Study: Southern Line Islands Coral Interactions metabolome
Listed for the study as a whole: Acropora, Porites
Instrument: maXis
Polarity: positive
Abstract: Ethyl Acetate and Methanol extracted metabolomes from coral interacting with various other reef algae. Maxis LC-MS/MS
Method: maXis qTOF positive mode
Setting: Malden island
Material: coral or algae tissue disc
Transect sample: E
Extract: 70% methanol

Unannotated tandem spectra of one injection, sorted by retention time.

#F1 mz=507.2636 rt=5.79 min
strong (>30%): 507.2565 505.3304 388.1809
medium (5-30%): 133.1032 267.9513 242.2794 329.9558 99.0574 117.0688 327.1778 484.5226 433.1853 342.8451 364.8684 424.2059 271.0914 275.1008 290.2244 251.1229 301.1795 358.2606 132.0808 228.8972 422.8542 505.2742 483.1348 216.1818 222.8906

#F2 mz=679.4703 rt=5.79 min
strong (>30%): 679.4618 438.1967 437.1950 561.8345 289.1641 522.9322 517.1543 281.1884 543.1130
medium (5-30%): 262.2575 378.3696 523.9522 134.9928 145.0979 206.1236 438.2255 193.0864 419.3295 453.6958 567.1970 588.0811 358.8599 425.0220 583.6010 353.2715 394.8007 393.1770 351.8924

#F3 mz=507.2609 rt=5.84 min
strong (>30%): 507.2566
medium (5-30%): 148.1115 400.7585 471.2778 262.1196 287.1602 362.9051
weak (<5%): 170.9696 424.3447 183.0346 267.1273 275.1698 295.1169 405.2255 421.3162 170.0755 185.0434 233.1837 269.1414 270.8289 328.8139 347.2293 457.2675 186.0493 393.2002 182.0826 210.8363 261.1110

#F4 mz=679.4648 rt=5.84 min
strong (>30%): 679.4595
medium (5-30%): 437.1953 532.1107 483.4842 361.1176 536.8593 352.0264 527.2095 438.1847 488.9614 341.1295 465.2438 509.2946 573.7279 341.0596 458.2001 438.2092 617.6982 414.2741 589.1959 411.1890 452.8774 261.2140 381.1734 676.3546 526.7389 425.1980 454.1659

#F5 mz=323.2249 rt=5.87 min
strong (>30%): 147.1152 105.0688 183.0158 133.0981 193.0807 202.1367 209.0801 213.1626 237.1210 171.1109 113.0615 131.0924 213.8876 219.1474 262.1188 197.0865 251.0344 99.0792 143.0885 104.0593 148.1270 109.1013 134.9950 149.1316 248.9323 172.1167 258.8839 234.0386

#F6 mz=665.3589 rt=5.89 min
strong (>30%): 437.1897 637.3617
medium (5-30%): 170.0930 422.2507 171.1052 125.0942 440.8326 124.0884 377.8742 663.2822 422.2239 665.3613 374.9973 450.8767 422.9638 518.8031 218.1940 353.1742 181.0637 235.2003 387.2246 423.2235 541.0138 275.1272 475.1534 583.2596 585.2224 436.3933

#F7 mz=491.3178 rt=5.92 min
strong (>30%): 184.0713 343.2211 235.2090 489.2895 137.1426 289.1506 123.1341 384.4450 264.1303 145.1027 437.1546 453.1575
medium (5-30%): 136.0470 232.2670 103.9092 165.9994 119.0844 323.1545 353.1667 218.2087 489.3160 265.1405 316.1905 331.1209 176.1536 309.1939 148.1145 203.0236

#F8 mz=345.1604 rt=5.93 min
strong (>30%): 345.1585 293.0532 109.1013 294.0752 247.9097 228.0487 263.8650 156.0347 222.9261 283.1073 304.1468 157.0158 192.0671 219.9850 235.0446 324.1355 182.0371 158.9989 194.0887 297.9001 330.0966 281.1616 318.1434 253.1043 309.2392 270.0534 291.1303 192.1057

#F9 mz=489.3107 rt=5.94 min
strong (>30%): 487.3243 489.3076 235.2112 309.2404
medium (5-30%): 145.1026 289.1519 146.9787 104.1091 135.1199 109.1004 419.3619 307.1567 219.2152 224.0952 302.9990 143.0838 257.1097 448.8418 435.2422 443.4313 133.1031 177.0051 233.1960 253.1264 430.8601 142.0904 236.2055 355.2084

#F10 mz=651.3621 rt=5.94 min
strong (>30%): 437.1958 235.2047 649.3371 431.0006 163.1473 392.8414
medium (5-30%): 236.2150 147.1237 133.1008 295.1582 503.1823 226.9500 439.2054 520.4316 613.1955 310.2445 219.2063 286.1727 391.1076 438.2006 109.1158 111.0789 209.1492 277.0617 218.2027 309.1011 353.2301 577.4194

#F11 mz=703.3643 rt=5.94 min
strong (>30%): 437.1943 438.1954
medium (5-30%): 428.2778 439.2013 267.2088 541.5739 429.2711 476.0473 437.7829 405.7067 591.2610 543.2055 198.1217 375.6758 286.0754 477.2466 700.4227 479.1704 623.1519 701.3395 135.0783 197.1145 439.2876 490.0714 572.2371 578.8742 581.4198 646.7324

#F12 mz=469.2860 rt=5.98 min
strong (>30%): 236.1484 184.0738 214.2517 264.1270 111.0831 304.0948 393.4098 111.0474 263.1187 294.2835 233.1535 167.0344 183.1225 189.0203 390.9384 257.0459 450.3146 125.0052 178.9887 280.1780 104.1060 199.1428 236.0954 158.0825 149.0271 237.1456 303.1653 316.1904

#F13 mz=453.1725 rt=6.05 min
strong (>30%): 218.2642 411.9116 168.0544 185.1220 251.1288 219.0706 325.1465 256.0765 279.1658 327.0909 345.1554 307.1425 447.1731 224.9124 257.1158 137.0538 182.1578 333.2789 179.0657 121.0667 174.0884 135.1105 142.0238 171.0216 284.0824 341.0264 225.0378 228.0605

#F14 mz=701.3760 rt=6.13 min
strong (>30%): 701.3686
medium (5-30%): 285.2263 439.2581 477.4028 579.0654 238.1210 361.2500 197.1311 565.6900 359.2856 287.2581 471.1050 159.0975 423.2098 385.6748 175.1125 164.1606 277.1543 435.3083 275.1566 288.2439 502.8963 104.1059 249.1929 325.1142 290.2139 620.2037 155.0813

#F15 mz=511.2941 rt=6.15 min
strong (>30%): 511.2885
medium (5-30%): 128.9522 223.1252 361.2728 284.1638 282.2839 167.8249 370.6811 211.9794 237.0044 285.1704 252.1266 221.1199 432.8401 133.0617 154.0891 281.1677 154.1360 398.3993 455.8557 206.9357 274.0880 305.1506 509.2918 172.9506 212.9629 194.7908 272.2885

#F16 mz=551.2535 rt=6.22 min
strong (>30%): 325.2329 284.1613 195.0102 280.1477 169.0259 342.9331 501.2328 383.8944 104.0268 489.5380 395.4846 213.0471 140.1397 289.1494 486.7896 171.1388 237.1086 293.1440 331.1772 311.1038 342.0969 390.8358 421.3039 534.2798 172.0096 232.8920 251.1226
medium (5-30%): 237.1511

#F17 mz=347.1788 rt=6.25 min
strong (>30%): 156.0361 119.0819 167.0652 302.1196 237.0550 308.8892 201.1334 145.1098 228.0486 217.1866 248.8946 97.1001 267.0786 193.0558 286.0686 167.0472 232.0182 238.9480 235.1367 157.1280 345.1844 269.0632 277.0053 281.1281 229.9099 271.0780 345.2214 237.1516

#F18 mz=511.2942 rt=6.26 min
strong (>30%): 511.2900
medium (5-30%): 105.0342 123.1231 478.2040 315.1854 241.1006 335.0076 364.9940 284.1332 509.1831 105.0689
weak (<5%): 210.1292 306.2193 200.9953 185.0410 185.1276 282.1271 309.0750 367.0731 378.9119 443.2933 463.0791 144.9301 184.1864 372.1200 394.2079 186.0115 352.0904

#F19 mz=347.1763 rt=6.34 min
strong (>30%): 347.1778 203.0226 153.0238 293.0552 199.1037 266.1466 303.0339 323.1726 220.8764 230.1426 156.0323 117.0688 334.0867 345.1968 245.2222 192.8874 219.0520 224.9577 234.0907 316.1942 338.1589 313.1896 147.0338 164.9218 215.1881 286.2171 124.0857 237.0722

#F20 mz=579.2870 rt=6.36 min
strong (>30%): 353.2667
medium (5-30%): 354.2717 355.2688 577.3862 395.2694 351.2354 451.0793 271.0322 371.1183 151.1547 265.1306 332.1827 106.0421 221.1496 301.1367 375.2708 157.0831 177.1110 352.2465 446.2900 137.1448 149.0210 438.0869 445.4663 249.0014 373.2570 231.0914 259.0793

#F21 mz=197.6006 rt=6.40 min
strong (>30%): 177.0817 165.0863 138.9627 156.9655
medium (5-30%): 106.9972 130.0439 168.0800 174.9688 156.0798 151.0333 171.1206 139.0589 148.0615 166.0325 129.0675 129.0177 157.0131 138.0623 174.9857 182.9942 134.9856 147.0739 107.0363 157.0680 163.9770 176.9858 178.9539 191.0394

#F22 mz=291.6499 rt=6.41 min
strong (>30%): 289.2777 250.1835 249.1849 116.9911 98.0989 139.0298 131.0148 104.1067 109.1012 165.1003 179.0657 257.9751 185.0569 257.0450 124.9976 117.1095 262.1541 185.0759 131.0809 161.1324 173.0128 187.1122 238.1793 215.0651 149.0124 177.1056 233.0803 184.0747

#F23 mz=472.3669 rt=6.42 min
strong (>30%): 472.3618 236.1501 454.3593
medium (5-30%): 130.1642 401.2447 455.3577 207.0932 389.9902 219.1767 237.1441 375.9957 125.0941 383.2629 147.1209 235.1328 349.2237 353.1812 254.1088 280.1610 382.2497 427.8327 277.1907 298.9347 335.1455 444.3702 312.2703 361.2462 162.1116

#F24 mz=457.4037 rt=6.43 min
strong (>30%): 380.3141 230.1388 457.4035 398.3217 158.0769 342.2585 322.9113 371.0917 116.0721 190.9985 208.0484 98.0596 112.0754 261.0760 98.9149 273.2881 381.3194 221.1498 228.2683 139.1075 298.8457 174.0781
medium (5-30%): 185.1060 343.2675 345.2114 359.8748 145.1027 305.1301

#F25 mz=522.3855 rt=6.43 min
strong (>30%): 184.0722 520.3613 236.1492 104.1081
medium (5-30%): 502.3499 301.8051 491.2532 98.9901 320.1597 240.1075 277.1480 434.8647 119.0889 109.1034 147.1091 157.1082 162.1118 379.0165 140.1399 165.1287 347.9979 308.0994 121.0997 134.1109 295.1173 302.1475 422.3346 235.1328

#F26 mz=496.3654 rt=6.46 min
strong (>30%): 236.1485 496.3587 184.0738
medium (5-30%): 237.1527 478.3619 125.0053 295.1860 286.3048 409.3677 480.3569 87.0917 494.3289 123.1190 479.3557 185.0682 200.1245 338.8073 233.1508 486.1893 151.1462 224.8742 307.0840 368.9863 217.1870 258.9741 343.1112 187.1399 197.0757

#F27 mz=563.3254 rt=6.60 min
strong (>30%): 563.3197
medium (5-30%): 104.1041 125.0230 397.8796 360.6796 275.0480 275.1669 281.1885 173.0739 304.2516 403.9290 215.0888 205.0592 407.1801 254.8998 348.1873 507.2402 273.0283 294.1813 411.2986 217.0284 242.2854 338.2284 189.1220 203.1087 517.3038 235.0966 401.2653

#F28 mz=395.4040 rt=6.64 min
strong (>30%): 140.1432 125.0944
medium (5-30%): 393.2169 148.1224 135.0785 107.0839 119.0867 155.0742 286.3217 347.2375 265.1473 64.9542 321.3434 302.1028 211.0594 369.1936 117.0710 123.1166 193.0866 195.0969 281.0953 311.1782 106.9872 221.1145 392.2308 166.9163 356.8873 256.0580

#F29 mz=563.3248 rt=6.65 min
strong (>30%): 563.3196
medium (5-30%): 104.1082 309.1382 288.9343 290.1535 244.2913 432.1839 316.8955 511.1525 295.1415 321.2435 213.0738 349.2097 387.0136 191.1004 353.1222 233.1143 270.1389 469.5694 191.1197 205.1306 479.1232 498.7906 381.2481 335.1791 349.1613 487.3574 291.2224

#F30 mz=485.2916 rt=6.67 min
strong (>30%): 313.2744 104.1076 419.1799 95.0927 314.2766 354.2038 200.1864 312.1524 371.1609 191.0708
medium (5-30%): 166.0662 227.1782 151.1462 190.9161 241.1842 294.9739 310.9640 184.0677 285.0936 338.1883 385.4215 265.1731 247.0552 264.9657 326.1852 315.2783 158.9322 409.6777

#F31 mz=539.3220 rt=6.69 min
strong (>30%): 177.1218 537.3411 379.2839 287.2397 258.2761 203.1541 361.2758 315.1934 163.1195 252.0322 335.9080 537.3917 111.1209 122.1081 147.1139 536.3898 259.0251 177.0900 380.7972 452.5012 149.1293 317.2143 149.0928 223.1314 259.2462 135.0807 233.1536 455.2616

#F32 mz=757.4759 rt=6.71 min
strong (>30%): 757.4695 546.2910 286.8373 363.1866 360.6951 453.2005 392.2980 393.2289 604.2742 331.1721 420.2517 365.2035
medium (5-30%): 239.1270 323.2516 750.8406 747.6644 499.0887 439.2592 564.1304 271.0753 361.2964 376.2284 573.4100 602.7047 408.8043 443.1849 584.9537 243.0177

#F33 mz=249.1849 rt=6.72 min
strong (>30%): 105.0707 193.1198 138.0566 139.0607 94.0321 200.9448 216.8704 133.0673 137.0612 163.0714 243.1076 204.9113 106.0731 119.1302 135.0566 139.9846 127.9622 145.0094 244.0520 122.0983 129.9194 174.1020
medium (5-30%): 189.0316 247.1743 146.9090 146.9403 172.1171

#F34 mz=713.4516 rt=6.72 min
strong (>30%): 713.4474 419.1915 340.8584 211.0912 315.2114 331.3315 509.3004 319.2321 403.1978
medium (5-30%): 305.2418 299.0766 376.2438 522.7554 397.2173 509.2196 665.4378 83.8881 179.1035 319.1572 318.2292 357.1448 390.2390 601.2691 653.1422 371.1631 407.1893 459.2969 602.0793

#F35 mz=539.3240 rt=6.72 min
strong (>30%): 539.3186 537.3965 105.0669 537.3417 321.9754 185.1333 168.9876 417.0345 224.9788 334.0179 401.9279 537.3022 173.0217 394.9990 520.8051 119.0845
medium (5-30%): 193.0147 339.1152 515.2422 395.9807 187.1509 259.2445 270.3156 405.0182 309.2188 366.3417 147.1174 216.0972

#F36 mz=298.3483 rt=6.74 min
strong (>30%): 255.1381 117.0687 137.1333 156.1734 103.0709 151.0017 194.9160 112.9908 158.1910 273.1565 137.0963 172.0359 234.1454 186.2213 125.0430 163.0076 211.0823 157.1905 253.1329 178.9808 167.0885 225.0352 173.1000 183.0698 166.1046 211.0563 258.2728 187.2241

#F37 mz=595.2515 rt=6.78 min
strong (>30%): 595.2493
medium (5-30%): 264.9654 133.0850 190.0681 282.9768 593.4094 300.9885 246.9573 175.1383 381.2366 136.9913 235.1335 373.3347 411.4645 318.1334 387.2463 203.1515 321.2329 535.2132 282.0205 522.6826 579.2944 192.1033 123.0438 302.1340 144.0673 318.9077 321.1723

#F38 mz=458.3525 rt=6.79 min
strong (>30%): 342.2623 230.1385 286.2012
medium (5-30%): 287.2066 343.2675 156.0350 224.1168 172.1314 257.0113 158.1278 458.3520 165.0522 312.3310 346.0778 164.9243 223.0336 403.2697 133.0988 315.1866 321.1687 116.0697 176.0825 290.1468 321.2722 347.1709 55.9200 117.0926 167.0475

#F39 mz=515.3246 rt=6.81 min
strong (>30%): 515.3201
medium (5-30%): 509.5072 432.2130 441.2513 169.0860 201.1734 123.1233 244.2635 426.1806 471.2316 370.2646 243.0456 315.2326 355.2462 309.1174 123.0835 174.7960 194.9997 363.1867 373.0887 421.0478 470.1996 177.1009 237.1093 436.8058 250.1874 271.1377 445.2573

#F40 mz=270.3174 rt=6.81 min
strong (>30%): 171.1056 172.1113 99.0477 96.0481 133.1126 166.0740 207.0308 157.0136 121.9556 175.1462 201.0520 240.1592 152.0800 129.0204 211.0595 182.1342 118.0724 192.9788 141.0251 270.3196 99.9590 157.1807 196.9221 226.1506
medium (5-30%): 201.0775 211.1665 105.0874 184.0679

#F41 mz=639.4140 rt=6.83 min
strong (>30%): 639.4053
medium (5-30%): 597.2393 473.9528 234.0420 500.9576 613.2554 637.1269 203.1443 391.2144 311.2133 554.8745 279.1797 370.9769 549.3428 263.1772 575.4323 474.2301 510.2798 231.1371 137.0611 423.1984 531.3636 267.0400 310.1498 109.1014 226.9473 300.2169 351.2806

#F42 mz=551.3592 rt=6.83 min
strong (>30%): 551.3551
medium (5-30%): 549.4057 548.3943 236.1494 475.2188 159.1179 256.2988 548.8569 549.3561 184.0785 281.2421 424.0791 265.7990 145.0956 403.0776 268.9494 279.1513 297.1555 217.1544 291.2190 462.3258 476.9821 197.1343 204.0829 264.1273 211.1403 377.2519 123.0812

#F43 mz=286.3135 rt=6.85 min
strong (>30%): 130.9995 201.9389 112.9897 97.0375 184.0974 268.0003 108.0892 137.0541 178.9329 147.0319 149.0125 258.9355 124.9922 192.0452 276.1517 149.1390 173.0294 267.1896 153.0091 176.9444 215.1063 98.9773 191.9487 115.9667 145.0979 171.0948 284.3279 175.0696

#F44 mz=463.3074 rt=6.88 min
strong (>30%): 463.3026
medium (5-30%): 461.3174 183.0779 286.8604 461.2842 438.2070 251.1039 383.1560 155.0127 240.9521 406.9947 435.2838 401.1715 225.0500 338.1709 405.2046 262.1930
weak (<5%): 168.0752 192.0423 123.1142 142.0596 300.1303 116.9869 291.1338 347.1629 369.1770 177.0952 301.2140

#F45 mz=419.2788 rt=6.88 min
strong (>30%): 419.2768
medium (5-30%): 171.0635 293.1363 90.0283 149.1341 352.1612 417.2592 137.1332 313.2070 183.1075 233.0350 264.0268 359.8709 374.2076 368.8750 179.0713 202.1425 254.1472 273.2289 357.1569 334.1883 367.2407 96.0459 301.1277 306.1495 417.3835 349.2911 361.1943

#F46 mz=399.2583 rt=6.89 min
strong (>30%): 119.0868 299.1622 377.2902 133.0664 397.3000
medium (5-30%): 234.9226 304.8798 273.1335 334.1447 215.1763 289.1521 339.0853 114.0903 186.9709 147.0873 169.0261 137.1286 293.1818 132.1004 185.0220 109.1013 134.9511 171.1156 186.9954 98.9881 220.8657 397.4031 149.0053

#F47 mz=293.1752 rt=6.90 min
strong (>30%): 105.0707 131.0011 281.1246 143.0313 159.0121 163.0887 177.1612 176.9705 242.9052 107.0445 199.0443 137.0934 258.9638 125.0584 140.9821 174.1383 291.2760 97.0981 112.9916 128.0610 137.0282 179.1092 215.1059 222.1332 237.0227 170.0158 136.0398 146.9713

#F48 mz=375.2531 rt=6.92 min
strong (>30%): 375.2504 312.8331 308.8853 304.0735 128.0406 212.0372 301.1409 221.9314 317.2029 137.0305 229.1076 266.1002 249.1864 309.2003 191.0641 254.1626 198.0150 202.1337 313.8478 357.2359 235.0656 265.1011 277.1408 298.8657 123.0389 264.1298 159.1149 243.0545

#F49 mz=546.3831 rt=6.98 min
strong (>30%): 293.1725 459.3065 270.3189 184.0717 460.2975 443.3004 149.1364 376.2160 442.0451 461.1448 159.1930 543.3437 276.1613 133.0868 543.2856 221.1555 530.3823 119.0887 166.0924 257.1065 301.1335 242.9954 280.1641 321.1589 135.0944 193.0890 166.0660 195.1271

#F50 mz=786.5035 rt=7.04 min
strong (>30%): 786.5140 167.1193 510.6030 395.0656 391.2455
medium (5-30%): 245.1909 135.0552 148.1344 349.2278 161.1351 395.2753 448.2349 756.4781 296.2398 437.1919 604.8066 672.0867 392.3170 633.7697 642.2255 613.7182 362.8713 221.0432 341.1702 391.2179 391.2849 428.1873 505.3188

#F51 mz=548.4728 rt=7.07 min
strong (>30%): 270.3147 271.3185
medium (5-30%): 133.0847 272.3164 425.2104 291.2219 149.0219
weak (<5%): 316.1655 399.3733 492.1619 302.1518 434.7231 293.1986 371.1220 303.2241 127.0809 226.9469 447.2323 267.1469 98.9841 432.2740 434.2419 498.2164 280.2311 148.0301 164.1045 177.1004 293.2259
